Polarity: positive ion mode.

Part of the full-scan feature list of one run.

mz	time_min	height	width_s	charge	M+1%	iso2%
130.093	17.71	7.1e0	4	-	-	-
577.548	17.72	3.8e1	9	-	-	-
642.605	17.72	3.7e1	11	-	-	-
563.545	17.72	3.2e1	4	-	-	-
627.580	17.72	3.0e1	5	-	-	-
714.683	17.72	2.7e1	6	-	-	-
760.765	17.72	2.0e1	7	-	-	-
712.664	17.72	1.9e1	4	-	-	-
697.650	17.72	1.7e1	7	-	-	-
728.727	17.72	2.5e1	3	-	-	-
508.493	17.72	2.1e1	6	-	-	-
505.458	17.72	1.8e1	3	-	-	-
242.929	17.72	1.3e1	5	-	-	-
602.573	17.73	4.4e1	13	-	-	-
704.707	17.73	3.8e1	5	-	-	-
686.666	17.73	3.7e1	5	-	-	-
533.481	17.73	2.7e1	6	-	-	-
572.527	17.73	2.4e1	5	-	-	-
551.536	17.74	3.1e1	4	-	-	-
689.707	17.74	1.7e1	5	-	-	-
541.459	17.74	1.4e1	4	-	-	-
304.982	17.74	1.3e1	11	-	-	-
782.754	17.74	1.2e1	4	-	-	-
658.629	17.75	4.2e1	7	-	-	-
536.522	17.75	3.4e1	5	-	-	-
656.630	17.75	3.1e1	5	-	-	-
524.518	17.75	3.1e1	6	-	-	-
559.521	17.75	2.1e1	6	-	-	-
741.897	17.75	1.4e1	4	-	-	-
631.585	17.76	4.4e1	5	-	-	-
633.607	17.76	4.2e1	13	-	-	-
682.645	17.76	3.6e1	4	-	-	-
643.592	17.76	3.3e1	6	-	-	-
629.579	17.76	2.9e1	5	-	-	-
339.362	17.76	1.8e1	7	-	-	-
494.477	17.76	1.6e1	6	-	-	-
493.456	17.76	1.5e1	9	-	-	-
595.603	17.77	4.3e1	5	-	-	-
628.597	17.77	3.4e1	3	-	-	-
486.501	17.77	1.5e1	3	-	-	-
462.864	17.77	1.2e1	3	-	-	-
609.622	17.77	4.3e1	3	-	-	-
522.511	17.77	3.7e1	8	-	-	-
563.536	17.77	3.6e1	4	-	-	-
688.681	17.78	3.8e1	8	-	-	-
673.658	17.81	3.7e1	5	-	-	-
103.510	17.82	3.7e1	2	-	-	-
598.647	17.82	1.4e1	6	-	-	-
124.964	17.83	2.9e1	4	-	-	-
158.009	17.83	2.1e1	7	-	-	-
283.915	17.84	3.1e1	3	-	-	-
405.803	17.85	1.7e1	3	-	-	-
359.815	17.85	1.7e1	5	-	-	-
117.939	17.85	9.9e0	4	-	-	-
126.968	17.86	2.8e1	11	-	-	-
153.017	17.88	1.6e1	3	-	-	-
283.921	17.88	2.2e1	4	-	-	-
345.820	17.88	9.1e0	3	-	-	-
109.965	17.90	9.1e0	3	-	-	-
259.901	17.91	4.1e1	3	-	-	-
434.741	17.91	2.2e1	4	-	-	-
537.722	17.92	1.4e1	3	-	-	-
214.894	17.93	9.8e0	5	-	-	-
235.881	17.93	9.2e0	5	-	-	-
127.462	17.93	9.1e0	3	-	-	-
109.025	17.94	2.2e1	10	-	-	-
127.972	17.94	2.0e1	8	-	-	-
136.464	17.94	1.6e1	5	-	-	-
125.476	17.94	1.0e1	4	-	-	-
110.523	17.94	3.6e1	9	-	-	-
148.478	17.94	1.3e1	11	-	-	-
299.910	17.95	3.8e1	10	-	-	-
153.984	17.95	2.2e1	4	-	-	-
525.726	17.95	2.0e1	3	-	-	-
370.826	17.95	1.2e1	4	-	-	-
183.993	17.96	3.6e1	13	-	-	-
270.900	17.96	3.5e1	8	-	-	-
144.990	17.96	3.3e1	6	-	-	-
295.892	17.96	2.1e1	4	-	-	-
176.983	17.97	1.5e1	5	-	-	-
313.913	17.97	8.1e0	5	-	-	-
134.476	17.97	7.1e0	7	-	-	-
105.965	17.98	1.1e1	6	-	-	-
480.737	17.99	3.0e1	6	-	-	-
125.966	17.99	1.4e1	6	-	-	-
714.591	17.99	1.2e1	5	-	-	-
158.021	17.99	5.1e0	4	-	-	-
110.525	18.00	3.4e1	11	-	-	-
146.981	18.00	2.5e1	9	-	-	-
141.014	18.00	1.0e1	5	-	-	-
187.965	18.00	9.1e0	2	-	-	-
185.929	18.01	1.5e1	4	-	-	-
234.877	18.01	9.1e0	4	-	-	-
208.421	18.01	8.1e0	4	-	-	-
184.984	18.02	2.8e1	11	-	-	-
140.963	18.02	2.7e1	5	-	-	-
305.908	18.02	2.6e1	6	-	-	-
129.967	18.02	1.6e1	4	-	-	-
291.862	18.02	1.0e1	5	-	-	-
151.987	18.02	8.1e0	5	-	-	-
